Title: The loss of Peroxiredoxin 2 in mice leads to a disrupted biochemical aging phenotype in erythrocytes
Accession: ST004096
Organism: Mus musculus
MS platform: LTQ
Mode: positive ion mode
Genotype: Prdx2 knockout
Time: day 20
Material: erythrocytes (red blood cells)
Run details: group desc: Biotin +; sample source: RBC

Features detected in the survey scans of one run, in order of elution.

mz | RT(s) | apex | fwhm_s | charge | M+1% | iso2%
613.2 | 330 | 2.4e4 | 3 | - | - | -
673.7 | 330 | 2.1e4 | 2 | - | - | -
692.9 | 330 | 2.0e4 | 4 | - | - | -
563.4 | 330 | 1.9e4 | 4 | - | - | -
220.1 | 330 | 1.8e4 | 11 | - | - | -
247.2 | 330 | 1.7e4 | 8 | - | - | -
227.2 | 330 | 1.5e4 | 3 | - | - | -
143.1 | 330 | 1.3e4 | 3 | - | - | -
780.4 | 330 | 4.5e4 | 7 | - | - | -
172.5 | 330 | 4.4e4 | 3 | - | - | -
705.7 | 330 | 4.3e4 | 5 | - | - | -
623.3 | 330 | 3.8e4 | 9 | 1 | 63 | -
535.4 | 330 | 1.9e4 | 4 | - | - | -
265.3 | 330 | 1.2e4 | 2 | - | - | -
842.6 | 330 | 7.5e4 | 3 | 1 | 85 | -
450.1 | 330 | 7.3e4 | 4 | - | - | -
605.4 | 330 | 4.0e4 | 6 | - | - | -
565.5 | 330 | 2.6e4 | 2 | - | - | -
586.3 | 330 | 2.6e4 | 8 | - | - | -
869.6 | 330 | 2.5e4 | 4 | - | - | -
153.2 | 330 | 1.7e4 | 12 | - | - | -
237.2 | 330 | 1.6e4 | 11 | - | - | -
784.6 | 331 | 7.6e4 | 7 | - | - | -
472.2 | 331 | 7.4e4 | 4 | - | - | -
560.3 | 331 | 5.4e4 | 3 | - | - | -
423.2 | 331 | 4.7e4 | 5 | - | - | -
516.4 | 331 | 4.0e4 | 4 | - | - | -
561.5 | 331 | 3.5e4 | 4 | 1 | 42 | -
607.3 | 331 | 3.2e4 | 3 | - | - | -
672.3 | 331 | 2.8e4 | 13 | - | - | -
554.4 | 331 | 2.7e4 | 5 | - | - | -
714.0 | 331 | 1.9e4 | 5 | - | - | -
476.3 | 331 | 7.0e4 | 2 | - | - | -
610.2 | 331 | 5.9e4 | 3 | - | - | -
368.3 | 331 | 5.9e4 | 8 | - | - | -
667.3 | 331 | 1.5e4 | 4 | - | - | -
604.4 | 331 | 3.8e4 | 5 | - | - | -
276.1 | 331 | 2.0e4 | 2 | - | - | -
865.5 | 331 | 1.8e4 | 6 | - | - | -
492.1 | 331 | 1.4e4 | 4 | - | - | -
580.3 | 332 | 4.7e4 | 2 | 1 | 40 | -
327.3 | 332 | 4.0e4 | 7 | - | - | -
854.6 | 332 | 4.0e4 | 4 | - | - | -
600.3 | 332 | 3.3e4 | 9 | - | - | -
723.3 | 332 | 2.9e4 | 2 | - | - | -
651.4 | 332 | 2.3e4 | 4 | - | - | -
242.2 | 332 | 2.3e4 | 7 | - | - | -
609.5 | 332 | 1.6e4 | 4 | - | - | -
571.6 | 332 | 1.3e4 | 3 | - | - | -
413.2 | 332 | 6.7e4 | 4 | - | - | -
824.6 | 332 | 4.6e4 | 4 | - | - | -
728.4 | 332 | 4.4e4 | 5 | - | - | -
879.6 | 332 | 4.2e4 | 3 | - | - | -
876.5 | 332 | 3.7e4 | 6 | 1 | 73 | -
877.5 | 332 | 3.6e4 | 4 | - | - | -
888.3 | 332 | 3.0e4 | 7 | - | - | -
638.5 | 332 | 2.5e4 | 2 | - | - | -
641.8 | 332 | 2.1e4 | 4 | - | - | -
289.1 | 332 | 2.1e4 | 6 | - | - | -
618.3 | 332 | 2.0e4 | 4 | - | - | -
253.3 | 332 | 2.0e4 | 4 | - | - | -
260.1 | 332 | 1.6e4 | 7 | - | - | -
680.1 | 333 | 7.2e4 | 4 | - | - | -
808.5 | 333 | 7.0e4 | 1 | - | - | -
802.6 | 333 | 6.8e4 | 2 | - | - | -
840.5 | 333 | 6.0e4 | 2 | 1 | 40 | -
755.7 | 333 | 5.6e4 | 3 | - | - | -
392.1 | 333 | 4.9e4 | 22 | - | - | -
663.5 | 333 | 4.4e4 | 3 | - | - | -
644.5 | 333 | 4.4e4 | 2 | - | - | -
378.3 | 333 | 3.8e4 | 2 | - | - | -
799.6 | 333 | 3.7e4 | 2 | - | - | -
848.6 | 333 | 3.6e4 | 2 | - | - | -
878.5 | 333 | 3.4e4 | 4 | - | - | -
658.5 | 333 | 3.3e4 | 5 | - | - | -
844.4 | 333 | 3.2e4 | 2 | - | - | -
556.3 | 333 | 3.2e4 | 4 | - | - | -
781.6 | 333 | 3.1e4 | 4 | - | - | -
551.8 | 333 | 3.1e4 | 3 | - | - | -
881.6 | 333 | 2.8e4 | 6 | - | - | -
628.0 | 333 | 2.8e4 | 4 | - | - | -
670.8 | 333 | 1.7e4 | 6 | - | - | -
956.3 | 333 | 1.1e4 | 2 | - | - | -
793.8 | 333 | 6.4e4 | 2 | - | - | -
622.3 | 333 | 6.1e4 | 7 | - | - | -
473.3 | 333 | 4.9e4 | 3 | - | - | -
798.5 | 333 | 4.3e4 | 4 | - | - | -
379.4 | 333 | 4.0e4 | 2 | - | - | -
726.4 | 333 | 3.6e4 | 2 | 1 | 58 | -
658.2 | 333 | 3.4e4 | 4 | - | - | -
846.5 | 333 | 3.1e4 | 4 | - | - | -
696.3 | 333 | 2.5e4 | 5 | - | - | -
804.6 | 333 | 2.5e4 | 4 | - | - | -
513.2 | 333 | 2.5e4 | 2 | - | - | -
861.7 | 333 | 2.4e4 | 4 | 1 | 86 | -
574.3 | 333 | 2.3e4 | 3 | - | - | -
591.8 | 333 | 2.0e4 | 3 | - | - | -
746.5 | 334 | 7.8e4 | 7 | 1 | 59 | -
424.3 | 334 | 5.2e4 | 2 | - | - | -
335.2 | 334 | 4.8e4 | 4 | - | - | -
828.9 | 334 | 3.8e4 | 2 | - | - | -
849.9 | 334 | 3.7e4 | 4 | - | - | -
749.7 | 334 | 3.6e4 | 3 | - | - | -
901.9 | 334 | 3.6e4 | 4 | - | - | -
487.4 | 334 | 3.2e4 | 4 | - | - | -
451.2 | 334 | 3.0e4 | 6 | - | - | -
534.4 | 334 | 2.7e4 | 2 | - | - | -
880.5 | 334 | 2.4e4 | 7 | - | - | -
779.2 | 334 | 2.3e4 | 2 | - | - | -
312.2 | 334 | 1.7e4 | 6 | - | - | -
692.4 | 334 | 1.6e4 | 4 | - | - | -
894.7 | 334 | 1.3e4 | 4 | - | - | -
631.9 | 334 | 1.3e4 | 3 | - | - | -
886.4 | 334 | 1.1e4 | 3 | - | - | -
385.4 | 334 | 7.1e4 | 2 | - | - | -
328.2 | 334 | 6.3e4 | 11 | - | - | -
305.3 | 334 | 3.6e4 | 5 | - | - | -
668.3 | 334 | 3.5e4 | 2 | - | - | -
564.3 | 334 | 3.2e4 | 4 | - | - | -
621.8 | 334 | 3.0e4 | 4 | - | - | -
598.1 | 334 | 2.2e4 | 4 | - | - | -
801.4 | 334 | 1.8e4 | 6 | - | - | -
558.2 | 334 | 7.1e4 | 2 | - | - | -
578.3 | 334 | 6.6e4 | 2 | - | - | -
486.3 | 334 | 5.2e4 | 2 | - | - | -
870.5 | 334 | 3.7e4 | 2 | 1 | 56 | -
892.0 | 334 | 2.8e4 | 4 | - | - | -
869.0 | 334 | 2.0e4 | 3 | - | - | -
628.6 | 334 | 1.8e4 | 2 | - | - | -
873.7 | 334 | 1.5e4 | 3 | - | - | -
895.3 | 334 | 1.3e4 | 2 | - | - | -
665.5 | 335 | 6.0e4 | 3 | - | - | -
505.9 | 335 | 3.2e4 | 2 | - | - | -
638.4 | 335 | 2.8e4 | 2 | - | - | -
660.3 | 335 | 2.7e4 | 3 | - | - | -
822.8 | 335 | 2.5e4 | 2 | - | - | -
158.2 | 335 | 2.0e4 | 15 | - | - | -
906.4 | 335 | 2.0e4 | 4 | - | - | -
219.2 | 335 | 1.2e4 | 9 | - | - | -
221.1 | 335 | 1.2e4 | 3 | - | - | -
666.4 | 335 | 7.4e4 | 2 | 1 | 33 | -
688.4 | 335 | 4.1e4 | 5 | - | - | -
227.2 | 335 | 2.7e4 | 4 | - | - | -
493.5 | 335 | 1.2e4 | 4 | - | - | -
236.2 | 335 | 1.2e4 | 3 | - | - | -
793.3 | 335 | 3.8e4 | 7 | - | - | -
679.6 | 335 | 3.0e4 | 3 | - | - | -
452.0 | 335 | 2.5e4 | 4 | - | - | -
840.6 | 335 | 2.0e4 | 2 | - | - | -
659.5 | 335 | 1.2e4 | 5 | - | - | -
556.2 | 336 | 4.2e4 | 2 | - | - | -
194.1 | 336 | 1.9e4 | 5 | - | - | -
671.6 | 336 | 1.9e4 | 6 | - | - | -
721.6 | 336 | 1.6e4 | 2 | - | - | -
496.0 | 336 | 1.5e4 | 2 | - | - | -
492.7 | 336 | 1.3e4 | 3 | - | - | -
875.9 | 336 | 1.1e4 | 3 | - | - | -
694.4 | 336 | 6.9e4 | 2 | - | - | -
697.0 | 336 | 3.7e4 | 3 | - | - | -
763.9 | 336 | 2.4e4 | 4 | - | - | -
700.3 | 336 | 2.2e4 | 5 | - | - | -
193.1 | 336 | 1.9e4 | 3 | - | - | -
248.2 | 336 | 1.6e4 | 2 | - | - | -
264.3 | 336 | 9.5e3 | 7 | - | - | -
478.0 | 337 | 6.3e4 | 2 | 1 | 29 | -
160.4 | 337 | 4.5e4 | 2 | - | - | -
608.2 | 337 | 4.4e4 | 2 | - | - | -
336.7 | 337 | 4.3e4 | 2 | - | - | -
672.4 | 337 | 2.9e4 | 2 | - | - | -
450.1 | 337 | 2.9e4 | 2 | - | - | -
702.6 | 337 | 2.2e4 | 5 | - | - | -
759.2 | 337 | 1.8e4 | 4 | - | - | -
316.1 | 337 | 1.7e4 | 4 | - | - | -
661.4 | 337 | 1.5e4 | 4 | - | - | -
138.1 | 337 | 1.2e4 | 3 | - | - | -
821.3 | 337 | 1.1e4 | 2 | - | - | -
167.0 | 337 | 7.7e4 | 46 | - | - | -
724.3 | 337 | 6.8e4 | 3 | 1 | 66 | -
792.4 | 337 | 4.9e4 | 8 | - | - | -
682.7 | 337 | 3.7e4 | 3 | - | - | -
314.3 | 337 | 2.9e4 | 3 | - | - | -
403.4 | 337 | 2.8e4 | 4 | - | - | -
830.5 | 337 | 2.7e4 | 9 | - | - | -
620.4 | 337 | 2.3e4 | 3 | - | - | -
422.1 | 337 | 1.9e4 | 8 | - | - | -
294.1 | 337 | 1.8e4 | 5 | - | - | -
514.3 | 337 | 1.7e4 | 9 | - | - | -
885.4 | 337 | 1.4e4 | 5 | - | - | -
137.1 | 337 | 1.4e4 | 7 | - | - | -
808.4 | 337 | 5.6e4 | 2 | 1 | 75 | -
404.3 | 337 | 5.4e4 | 2 | 1 | 44 | -
409.4 | 337 | 3.8e4 | 2 | - | - | -
621.6 | 337 | 3.2e4 | 2 | - | - | -
853.5 | 337 | 2.4e4 | 5 | - | - | -
339.2 | 337 | 2.1e4 | 3 | - | - | -
614.5 | 337 | 1.8e4 | 6 | - | - | -
620.0 | 337 | 1.8e4 | 3 | - | - | -
718.8 | 337 | 1.8e4 | 3 | - | - | -
789.3 | 337 | 1.6e4 | 7 | - | - | -
577.6 | 337 | 1.4e4 | 2 | - | - | -
437.0 | 337 | 1.4e4 | 2 | - | - | -
684.1 | 337 | 1.1e4 | 2 | - | - | -
726.0 | 338 | 7.8e4 | 1 | - | - | -
174.3 | 338 | 4.3e4 | 5 | - | - | -
708.5 | 338 | 3.3e4 | 4 | 1 | 70 | -
738.5 | 338 | 3.1e4 | 3 | - | - | -
831.7 | 338 | 3.0e4 | 3 | - | - | -
512.2 | 338 | 2.8e4 | 3 | - | - | -
567.8 | 338 | 2.8e4 | 2 | 1 | 60 | -
570.2 | 338 | 2.6e4 | 2 | - | - | -
495.4 | 338 | 1.9e4 | 11 | - | - | -
880.4 | 338 | 1.6e4 | 1 | - | - | -
572.3 | 338 | 1.2e4 | 5 | - | - | -
553.6 | 338 | 1.0e4 | 3 | - | - | -
890.4 | 338 | 6.9e4 | 2 | - | - | -
888.7 | 338 | 4.1e4 | 1 | 1 | 71 | -
526.4 | 338 | 3.1e4 | 2 | - | - | -
851.7 | 338 | 3.0e4 | 7 | - | - | -
716.1 | 338 | 2.0e4 | 4 | - | - | -
542.2 | 338 | 2.0e4 | 6 | - | - | -
471.5 | 338 | 1.8e4 | 3 | - | - | -
904.8 | 338 | 1.8e4 | 3 | - | - | -
894.5 | 339 | 7.8e4 | 2 | - | - | -
532.3 | 339 | 4.0e4 | 3 | - | - | -
482.3 | 339 | 4.0e4 | 2 | - | - | -
539.3 | 339 | 3.8e4 | 2 | - | - | -
664.5 | 339 | 3.2e4 | 3 | - | - | -
538.4 | 339 | 3.0e4 | 2 | - | - | -
848.1 | 339 | 2.6e4 | 2 | - | - | -
547.4 | 339 | 2.6e4 | 5 | 1 | 52 | -
855.4 | 339 | 2.3e4 | 7 | - | - | -
352.3 | 339 | 2.2e4 | 7 | - | - | -
693.5 | 339 | 2.1e4 | 7 | - | - | -
215.2 | 339 | 1.9e4 | 9 | - | - | -
143.2 | 339 | 1.7e4 | 6 | - | - | -
906.1 | 339 | 1.5e4 | 3 | - | - | -
162.1 | 339 | 1.2e4 | 7 | - | - | -
486.3 | 339 | 1.0e4 | 1 | - | - | -
282.3 | 339 | 6.1e4 | 2 | - | - | -
256.3 | 339 | 5.6e4 | 2 | - | - | -
257.3 | 339 | 3.5e4 | 2 | - | - | -
510.4 | 339 | 3.2e4 | 6 | - | - | -
351.3 | 339 | 2.5e4 | 11 | - | - | -
785.8 | 339 | 2.0e4 | 5 | - | - | -
521.7 | 339 | 1.6e4 | 5 | - | - | -
350.2 | 339 | 4.3e4 | 2 | - | - | -
743.7 | 339 | 4.0e4 | 3 | - | - | -
399.4 | 339 | 3.9e4 | 2 | 1 | 39 | -
647.7 | 339 | 3.3e4 | 2 | - | - | -
850.9 | 339 | 2.4e4 | 8 | - | - | -
469.1 | 339 | 2.3e4 | 2 | - | - | -
423.3 | 339 | 1.9e4 | 5 | - | - | -
710.7 | 339 | 1.9e4 | 2 | 1 | 60 | -
749.8 | 339 | 1.8e4 | 2 | - | - | -
683.5 | 339 | 1.5e4 | 8 | - | - | -
118.2 | 339 | 1.1e4 | 15 | - | - | -
431.3 | 340 | 8.0e4 | 2 | - | - | -
410.3 | 340 | 5.4e4 | 2 | - | - | -
820.7 | 340 | 5.2e4 | 4 | - | - | -
411.9 | 340 | 5.0e4 | 4 | - | - | -
367.3 | 340 | 4.9e4 | 2 | - | - | -
433.4 | 340 | 4.9e4 | 2 | - | - | -
804.3 | 340 | 4.7e4 | 3 | - | - | -
428.3 | 340 | 4.4e4 | 3 | - | - | -
850.4 | 340 | 4.2e4 | 4 | - | - | -
678.4 | 340 | 3.9e4 | 3 | - | - | -
842.4 | 340 | 3.8e4 | 3 | 1 | 77 | -
840.4 | 340 | 3.7e4 | 2 | - | - | -
728.8 | 340 | 3.7e4 | 4 | - | - | -
313.2 | 340 | 3.6e4 | 4 | - | - | -
435.3 | 340 | 3.5e4 | 3 | - | - | -
306.1 | 340 | 3.3e4 | 3 | - | - | -
803.2 | 340 | 3.2e4 | 7 | - | - | -
429.3 | 340 | 3.1e4 | 2 | - | - | -
823.6 | 340 | 3.1e4 | 3 | - | - | -
828.1 | 340 | 2.9e4 | 2 | - | - | -
315.2 | 340 | 2.7e4 | 7 | - | - | -
801.2 | 340 | 2.5e4 | 3 | - | - | -
393.3 | 340 | 2.4e4 | 3 | - | - | -
243.3 | 340 | 2.1e4 | 4 | - | - | -
416.5 | 340 | 2.1e4 | 3 | - | - | -
376.2 | 340 | 2.0e4 | 2 | - | - | -
683.1 | 340 | 1.9e4 | 4 | 1 | 61 | -
687.6 | 340 | 1.8e4 | 2 | - | - | -
287.3 | 340 | 1.8e4 | 3 | - | - | -
212.2 | 340 | 1.8e4 | 6 | - | - | -
646.4 | 340 | 1.8e4 | 3 | - | - | -
230.2 | 340 | 1.7e4 | 13 | - | - | -
789.9 | 340 | 1.6e4 | 5 | - | - | -
587.5 | 340 | 1.5e4 | 4 | - | - | -
494.3 | 340 | 1.5e4 | 3 | - | - | -
880.7 | 340 | 1.4e4 | 3 | - | - | -
334.3 | 340 | 1.3e4 | 2 | - | - | -
518.5 | 340 | 1.2e4 | 5 | - | - | -
645.4 | 340 | 1.1e4 | 3 | - | - | -
576.5 | 340 | 1.0e4 | 3 | - | - | -
249.4 | 340 | 9.8e3 | 5 | - | - | -
737.6 | 340 | 4.8e4 | 3 | - | - | -
819.0 | 340 | 4.8e4 | 4 | 1 | 64 | -
678.6 | 340 | 3.8e4 | 3 | - | - | -
806.4 | 340 | 2.9e4 | 4 | 1 | 81 | -
787.2 | 340 | 2.6e4 | 5 | - | - | -
740.9 | 340 | 2.3e4 | 2 | - | - | -
739.9 | 340 | 2.2e4 | 4 | - | - | -
322.3 | 340 | 2.2e4 | 9 | - | - | -
703.7 | 340 | 2.2e4 | 3 | - | - | -
370.0 | 340 | 1.9e4 | 2 | - | - | -
846.1 | 340 | 1.9e4 | 3 | - | - | -
262.2 | 340 | 1.9e4 | 3 | - | - | -
247.2 | 340 | 1.7e4 | 7 | - | - | -
722.7 | 340 | 1.6e4 | 4 | - | - | -
430.2 | 340 | 1.5e4 | 4 | - | - | -
267.2 | 340 | 1.2e4 | 6 | - | - | -
252.1 | 340 | 1.0e4 | 3 | - | - | -
952.3 | 340 | 9.4e3 | 4 | - | - | -
412.8 | 340 | 2.8e4 | 4 | - | - | -
176.1 | 340 | 2.6e4 | 11 | - | - | -
267.9 | 340 | 2.5e4 | 4 | - | - | -
449.7 | 340 | 2.4e4 | 3 | 1 | 41 | -
233.3 | 340 | 2.1e4 | 2 | - | - | -
491.4 | 340 | 1.8e4 | 2 | - | - | -
689.5 | 340 | 1.6e4 | 2 | - | - | -
265.2 | 340 | 1.4e4 | 7 | - | - | -
437.5 | 340 | 1.3e4 | 5 | - | - | -
277.2 | 340 | 1.2e4 | 6 | - | - | -
479.1 | 340 | 1.2e4 | 3 | - | - | -
146.1 | 340 | 9.6e3 | 7 | - | - | -
289.4 | 340 | 9.4e3 | 5 | - | - | -
492.2 | 341 | 3.9e4 | 2 | - | - | -
558.1 | 341 | 3.2e4 | 2 | - | - | -
829.9 | 341 | 2.0e4 | 2 | - | - | -
319.4 | 341 | 1.9e4 | 8 | - | - | -
466.2 | 341 | 1.7e4 | 3 | - | - | -
467.2 | 341 | 1.4e4 | 4 | - | - | -
745.9 | 341 | 1.3e4 | 2 | - | - | -
750.5 | 341 | 1.0e4 | 4 | - | - | -
772.6 | 341 | 4.5e4 | 6 | - | - | -
336.6 | 341 | 2.7e4 | 4 | - | - | -
768.2 | 341 | 2.5e4 | 4 | - | - | -
730.9 | 341 | 2.2e4 | 2 | - | - | -
706.5 | 341 | 2.2e4 | 2 | - | - | -
679.2 | 341 | 2.1e4 | 2 | - | - | -
348.2 | 341 | 2.0e4 | 2 | - | - | -
369.4 | 341 | 1.3e4 | 4 | - | - | -
253.1 | 341 | 1.3e4 | 4 | - | - | -
770.5 | 342 | 4.9e4 | 4 | - | - | -
676.5 | 342 | 3.5e4 | 3 | - | - | -
769.5 | 342 | 2.1e4 | 3 | - | - | -
728.4 | 342 | 2.0e4 | 2 | - | - | -
132.2 | 342 | 1.8e4 | 13 | - | - | -
508.3 | 342 | 2.6e4 | 3 | - | - | -
153.2 | 342 | 1.8e4 | 2 | - | - | -
876.1 | 342 | 1.6e4 | 6 | - | - | -
115.1 | 342 | 1.3e4 | 11 | - | - | -
648.9 | 342 | 1.3e4 | 3 | - | - | -
512.0 | 343 | 4.5e4 | 2 | - | - | -
773.7 | 343 | 4.4e4 | 4 | 1 | 51 | -
766.7 | 343 | 3.9e4 | 3 | - | - | -
719.5 | 343 | 1.7e4 | 6 | - | - | -
717.7 | 343 | 1.7e4 | 5 | - | - | -
328.3 | 343 | 1.6e4 | 5 | - | - | -
828.8 | 343 | 1.5e4 | 7 | - | - | -
609.9 | 343 | 1.2e4 | 2 | - | - | -
453.3 | 343 | 5.9e4 | 4 | - | - | -
192.2 | 343 | 2.1e4 | 10 | - | - | -
228.2 | 343 | 1.9e4 | 10 | - | - | -
779.1 | 343 | 1.8e4 | 4 | - | - | -
345.5 | 343 | 1.6e4 | 2 | - | - | -
451.4 | 343 | 1.6e4 | 4 | - | - | -
864.7 | 343 | 1.6e4 | 4 | - | - | -
729.3 | 343 | 1.4e4 | 5 | - | - | -
509.6 | 343 | 1.2e4 | 4 | - | - | -
465.1 | 343 | 1.2e4 | 5 | - | - | -
861.5 | 343 | 2.7e4 | 3 | - | - | -
751.5 | 343 | 2.4e4 | 7 | - | - | -
320.1 | 343 | 1.8e4 | 2 | - | - | -
703.4 | 343 | 1.7e4 | 6 | - | - | -
771.6 | 344 | 5.1e4 | 8 | - | - | -
310.4 | 344 | 3.7e4 | 2 | - | - | -
628.4 | 344 | 2.5e4 | 2 | 1 | 59 | -
144.2 | 344 | 9.8e3 | 7 | - | - | -
546.4 | 344 | 7.4e4 | 2 | - | - | -
818.7 | 344 | 6.7e4 | 6 | 1 | 52 | -
384.2 | 344 | 5.9e4 | 4 | - | - | -
814.2 | 344 | 3.2e4 | 4 | - | - | -
584.4 | 344 | 3.1e4 | 3 | - | - | -
801.7 | 344 | 3.1e4 | 4 | - | - | -
337.2 | 344 | 2.8e4 | 7 | - | - | -
614.3 | 344 | 1.2e4 | 2 | - | - | -
939.9 | 344 | 1.1e4 | 4 | - | - | -
720.4 | 344 | 1.0e4 | 5 | - | - | -
547.4 | 345 | 7.3e4 | 2 | - | - | -
758.5 | 345 | 4.1e4 | 9 | - | - | -
455.2 | 345 | 2.6e4 | 6 | - | - | -
826.3 | 345 | 2.6e4 | 4 | - | - | -
428.1 | 345 | 2.4e4 | 4 | - | - | -
540.3 | 345 | 2.4e4 | 2 | - | - | -
703.6 | 345 | 1.7e4 | 4 | - | - | -
505.4 | 345 | 1.7e4 | 5 | - | - | -
753.3 | 345 | 1.6e4 | 3 | - | - | -
